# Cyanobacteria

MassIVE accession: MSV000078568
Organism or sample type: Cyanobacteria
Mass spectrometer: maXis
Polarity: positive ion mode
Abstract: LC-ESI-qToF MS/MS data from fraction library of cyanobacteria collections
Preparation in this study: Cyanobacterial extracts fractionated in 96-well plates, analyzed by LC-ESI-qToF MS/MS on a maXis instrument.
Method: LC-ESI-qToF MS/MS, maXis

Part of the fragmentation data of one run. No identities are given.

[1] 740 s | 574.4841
peak | MZ | INTENSITY
1 | 574.4800 | 1000
2 | 571.4856 | 146
3 | 531.5154 | 137
4 | 572.4894 | 107
5 | 270.2451 | 103
6 | 352.3387 | 77
7 | 204.0813 | 76
8 | 304.9844 | 74
9 | 512.2766 | 74
10 | 194.1111 | 73
11 | 572.5682 | 73
12 | 390.1640 | 68
13 | 110.0532 | 67
14 | 280.3028 | 64
15 | 299.1560 | 64
16 | 252.8821 | 62
17 | 265.9712 | 62
18 | 439.1482 | 62

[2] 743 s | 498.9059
peak | MZ | INTENSITY
1 | 226.9504 | 1000
2 | 158.9640 | 220
3 | 362.9288 | 212
4 | 294.9342 | 170
5 | 495.5784 | 136
6 | 227.9559 | 131
7 | 265.9661 | 115
8 | 496.3031 | 102
9 | 497.2418 | 102
10 | 191.1074 | 89
11 | 331.9605 | 89
12 | 496.5327 | 89
13 | 496.5869 | 86
14 | 348.3710 | 82
15 | 463.7780 | 81
16 | 430.9058 | 79
17 | 228.9538 | 76
18 | 243.2838 | 76

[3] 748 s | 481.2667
peak | MZ | INTENSITY
1 | 481.2606 | 1000
2 | 132.9940 | 87
3 | 264.9477 | 85
4 | 416.6706 | 82
5 | 258.2395 | 80
6 | 289.1883 | 75
7 | 409.1968 | 74
8 | 255.9642 | 72
9 | 479.5401 | 72
10 | 441.2935 | 67
11 | 447.2884 | 67
12 | 258.2747 | 65
13 | 357.4033 | 64
14 | 478.4734 | 62
15 | 265.1389 | 59

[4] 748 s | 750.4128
peak | MZ | INTENSITY
1 | 709.3813 | 1000
2 | 711.3802 | 555
3 | 710.3846 | 432
4 | 712.3748 | 201
5 | 746.8406 | 150
6 | 683.4352 | 107
7 | 693.3442 | 75
8 | 747.8468 | 75
9 | 713.3870 | 71
10 | 274.1158 | 52
11 | 747.6083 | 52
12 | 712.4659 | 51
13 | 380.8981 | 49
14 | 524.8248 | 48
15 | 336.3247 | 47
16 | 226.9523 | 45
17 | 467.5359 | 45
18 | 702.8578 | 45

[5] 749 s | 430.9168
peak | MZ | INTENSITY
1 | 226.9500 | 1000
2 | 158.9649 | 175
3 | 429.3163 | 149
4 | 429.2552 | 81
5 | 429.1708 | 63
6 | 236.1321 | 58
7 | 428.2332 | 54
8 | 413.2978 | 50
9 | 296.0588 | 48
10 | 397.2203 | 48
11 | 121.0246 | 45
12 | 368.2416 | 45
13 | 287.1446 | 43
14 | 327.2057 | 42
15 | 362.1980 | 42
16 | 375.2022 | 42
17 | 174.8586 | 41
18 | 428.2720 | 41

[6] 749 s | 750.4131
peak | MZ | INTENSITY
1 | 709.3810 | 1000
2 | 711.3802 | 479
3 | 710.3821 | 364
4 | 712.3823 | 225
5 | 746.8334 | 91
6 | 226.9507 | 69
7 | 693.3390 | 55
8 | 713.3962 | 52
9 | 581.3101 | 50
10 | 265.9661 | 49
11 | 447.9035 | 49
12 | 695.3479 | 47
13 | 748.2625 | 41
14 | 750.4099 | 39
15 | 580.3139 | 37
16 | 136.1061 | 35
17 | 694.2842 | 34
18 | 298.2098 | 33

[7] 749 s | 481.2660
peak | MZ | INTENSITY
1 | 481.2616 | 1000
2 | 441.2995 | 176
3 | 479.3492 | 95
4 | 271.1453 | 93
5 | 398.9874 | 89
6 | 474.3297 | 87
7 | 479.2461 | 87
8 | 142.1269 | 83
9 | 259.1232 | 82
10 | 468.4099 | 78
11 | 477.3861 | 74
12 | 254.2923 | 70
13 | 310.3357 | 70
14 | 148.1084 | 69
15 | 478.4825 | 69
16 | 412.2101 | 67

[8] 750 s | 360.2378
peak | MZ | INTENSITY
1 | 226.9522 | 1000
2 | 158.9642 | 762
3 | 360.2354 | 439
4 | 139.0474 | 110
5 | 291.0768 | 100
6 | 90.9942 | 98
7 | 90.9733 | 96
8 | 133.0791 | 91
9 | 260.2842 | 76
10 | 194.0904 | 74
11 | 231.7487 | 74

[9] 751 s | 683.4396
peak | MZ | INTENSITY
1 | 683.4398 | 1000
2 | 226.9513 | 213
3 | 614.3492 | 202
4 | 681.4253 | 188
5 | 158.9675 | 165
6 | 613.3298 | 130
7 | 362.9367 | 115
8 | 454.2603 | 111
9 | 681.5185 | 102
10 | 427.1888 | 100
11 | 248.1369 | 96
12 | 265.2255 | 94
13 | 425.4177 | 94
14 | 227.9637 | 92
15 | 171.0621 | 90
16 | 353.1375 | 90
17 | 442.3896 | 90
18 | 430.9610 | 88
